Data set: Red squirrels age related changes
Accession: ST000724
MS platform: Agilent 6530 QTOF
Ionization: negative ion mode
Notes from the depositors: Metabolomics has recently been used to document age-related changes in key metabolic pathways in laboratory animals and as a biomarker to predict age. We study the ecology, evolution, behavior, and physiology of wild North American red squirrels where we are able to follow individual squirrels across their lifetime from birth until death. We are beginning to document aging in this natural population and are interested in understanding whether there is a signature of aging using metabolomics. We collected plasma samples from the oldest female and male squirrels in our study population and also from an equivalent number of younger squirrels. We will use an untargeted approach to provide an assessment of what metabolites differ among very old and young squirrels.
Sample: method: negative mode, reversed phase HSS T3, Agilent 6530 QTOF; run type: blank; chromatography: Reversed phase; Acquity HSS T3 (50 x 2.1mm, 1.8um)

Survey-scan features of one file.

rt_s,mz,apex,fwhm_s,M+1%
225,171.013,1.4e3,7,-
229,190.929,1.5e3,9,-
232,157.011,1.6e3,40,-
233,146.979,1.6e3,7,-
233,230.012,2.2e3,6,-
235,249.037,2.5e3,6,-
235,239.010,1.5e3,6,-
236,281.100,3.5e3,5,-
236,400.164,1.4e3,4,-
237,397.220,4.5e3,7,20
237,308.136,2.3e3,5,-
237,264.110,4.6e3,4,23
237,473.193,2.5e3,3,27
237,308.134,2.3e3,6,-
237,203.079,1.5e3,8,-
238,422.115,3.8e3,4,22
238,157.048,1.5e3,3,-
238,102.957,1.4e3,37,-
243,261.007,2.5e3,13,18
244,370.078,6.0e3,6,24
244,157.050,2.8e3,10,-
244,230.996,2.1e3,8,-
245,180.974,1.4e3,10,-
246,779.415,1.6e3,5,45
250,224.056,2.0e3,5,23
251,212.002,6.7e3,8,11
251,190.054,3.3e3,10,-
251,291.129,2.7e3,7,20
251,146.981,1.3e3,4,-
252,186.056,8.7e3,6,-
252,245.129,7.3e3,6,16
252,281.106,2.0e3,6,23
252,180.972,1.6e3,41,-
255,661.282,1.6e3,5,30
256,625.307,5.8e3,6,27
257,616.343,1.5e3,4,31
258,503.263,5.5e3,4,29
259,276.000,4.4e3,9,16
259,367.037,3.4e3,7,18
259,178.977,2.2e3,44,-
261,331.061,2.7e3,6,-
261,161.045,1.4e3,53,-
261,369.034,1.5e3,7,-
265,162.839,6.3e3,35,-
265,259.130,4.1e3,6,11
265,187.056,2.7e3,3,-
265,164.835,2.1e3,12,-
266,343.072,1.4e3,7,-
267,158.082,3.3e3,10,-
267,259.013,2.9e3,12,-
267,289.898,2.0e3,8,-
267,254.929,3.6e3,9,-
267,256.929,2.4e3,7,-
267,291.894,1.8e3,8,-
267,349.087,1.8e3,8,-
267,85.066,1.5e3,8,-
268,265.030,2.0e3,11,-
268,187.014,8.0e3,10,8
268,275.106,1.6e3,5,-
268,147.066,1.4e3,9,-
269,145.042,1.9e3,4,-
270,291.089,2.1e3,9,-
270,622.778,2.1e3,6,70
270,198.046,1.7e3,7,-
271,469.205,4.0e3,9,26
271,331.102,1.9e3,5,22
272,247.045,1.5e3,6,-
274,205.840,1.6e3,21,-
274,207.836,1.6e3,22,-
274,229.155,1.3e3,7,-
276,291.083,1.8e3,16,-
277,357.084,1.6e3,5,-
281,258.992,1.6e3,9,-
281,102.956,1.4e3,16,-
281,190.927,1.4e3,21,-
281,313.060,1.4e3,7,-
282,281.112,2.4e3,9,23
286,164.929,1.6e3,22,-
287,138.056,1.5e3,6,-
288,240.981,3.1e3,5,-
290,256.927,2.1e3,9,-
290,265.030,1.9e3,13,-
290,560.746,1.4e3,4,49
291,524.769,6.0e3,4,51
291,543.755,2.3e3,4,44
291,187.014,7.1e3,11,9
291,542.757,4.3e3,4,62
291,259.012,3.0e3,9,-
291,254.929,2.8e3,10,-
291,291.085,1.6e3,20,-
292,349.087,1.5e3,9,-
292,263.034,1.5e3,9,-
292,433.146,1.4e3,6,-
293,164.836,2.5e3,13,-
293,245.012,2.0e3,7,-
293,343.071,1.6e3,8,-
293,289.897,3.0e3,8,16
293,189.011,2.7e3,12,-
294,308.113,3.6e3,7,35
294,398.081,1.4e3,7,-
294,85.066,1.4e3,9,-
294,339.059,1.3e3,8,-
294,147.066,1.5e3,8,-
295,214.028,5.0e3,8,16
295,236.009,4.7e3,8,-
295,357.109,4.6e3,6,22
295,379.091,3.7e3,6,27
295,255.822,3.0e3,13,-
295,257.819,2.8e3,14,10
295,134.061,2.2e3,8,-
295,338.892,2.1e3,6,18
295,238.007,1.9e3,8,-
295,303.924,1.8e3,7,-
295,165.019,1.6e3,8,-
296,160.842,8.1e3,14,-
296,246.038,7.9e3,8,13
296,181.051,1.4e3,7,-
296,162.839,7.6e3,13,-
298,169.991,2.2e3,5,-
298,822.459,2.2e3,4,45
301,287.023,4.4e3,8,-
302,755.415,2.6e3,4,50
303,713.395,2.4e3,4,38
303,242.944,1.5e3,24,-
304,121.030,1.5e3,6,-
305,164.930,1.4e3,11,-
305,209.068,4.8e3,5,14
307,233.012,1.6e3,6,-
309,102.956,1.4e3,25,-
311,293.114,5.2e3,9,18
313,187.007,2.3e3,5,-
314,164.928,1.4e3,23,-
316,257.070,1.6e3,5,-
317,230.013,6.5e3,6,14
319,145.061,2.3e3,7,-
320,321.062,3.9e3,7,15
320,331.091,7.5e3,7,21
320,527.214,1.8e3,5,33
320,549.197,1.6e3,5,-
321,522.281,5.3e3,4,30
321,261.103,3.8e3,6,19
321,554.292,2.6e3,4,33
321,299.081,2.6e3,6,-
321,399.078,1.3e3,7,-
326,222.015,1.6e3,5,-
327,262.910,3.6e3,5,-
327,197.001,3.2e3,3,-
327,297.064,9.2e3,4,16
327,266.995,3.3e3,6,-
327,273.010,2.2e3,6,-
327,262.981,1.3e3,5,-
328,264.908,2.3e3,5,-
328,359.034,2.1e3,4,-
328,132.867,1.8e3,59,-
329,347.034,5.8e3,4,20
330,164.836,3.5e3,15,-
330,261.902,2.9e3,8,-
330,263.900,2.5e3,7,-
330,297.879,1.6e3,3,-
330,299.875,1.6e3,4,-
331,244.965,6.7e3,18,10
331,201.802,1.7e3,4,-
332,606.999,3.2e3,5,29
332,458.973,1.7e3,5,-
332,199.804,6.4e3,4,-
332,464.991,2.3e3,6,22
333,316.964,3.0e3,14,20
333,219.846,1.7e3,8,-
334,205.839,2.5e3,59,-
334,322.982,2.3e3,16,-
339,199.058,1.6e3,5,-
340,826.455,1.4e3,4,49
344,207.837,2.3e3,41,-
346,411.128,1.5e3,4,18
346,271.984,1.3e3,19,-
347,151.040,2.5e3,6,-
352,159.066,1.7e3,6,-
355,771.379,2.4e3,6,44
356,188.090,1.9e3,8,-
358,558.730,3.4e3,5,55
359,375.130,1.9e3,7,-
359,89.025,1.3e3,13,-
360,197.023,1.6e3,7,-
360,599.315,1.6e3,4,-
360,161.045,1.6e3,231,-
360,242.944,1.4e3,26,-
360,256.955,1.3e3,11,-
361,290.061,1.8e3,4,-
366,241.120,3.4e3,6,-
367,245.048,4.4e3,6,20
367,747.882,1.7e3,4,86
369,753.394,1.3e3,8,-
373,243.171,2.0e3,5,-
373,140.986,3.6e3,224,-
374,217.019,1.8e3,6,-
377,557.295,1.5e3,4,38
377,405.178,4.1e3,6,22
378,199.057,1.5e3,7,-
378,261.125,1.5e3,5,-
379,215.002,7.8e3,9,-
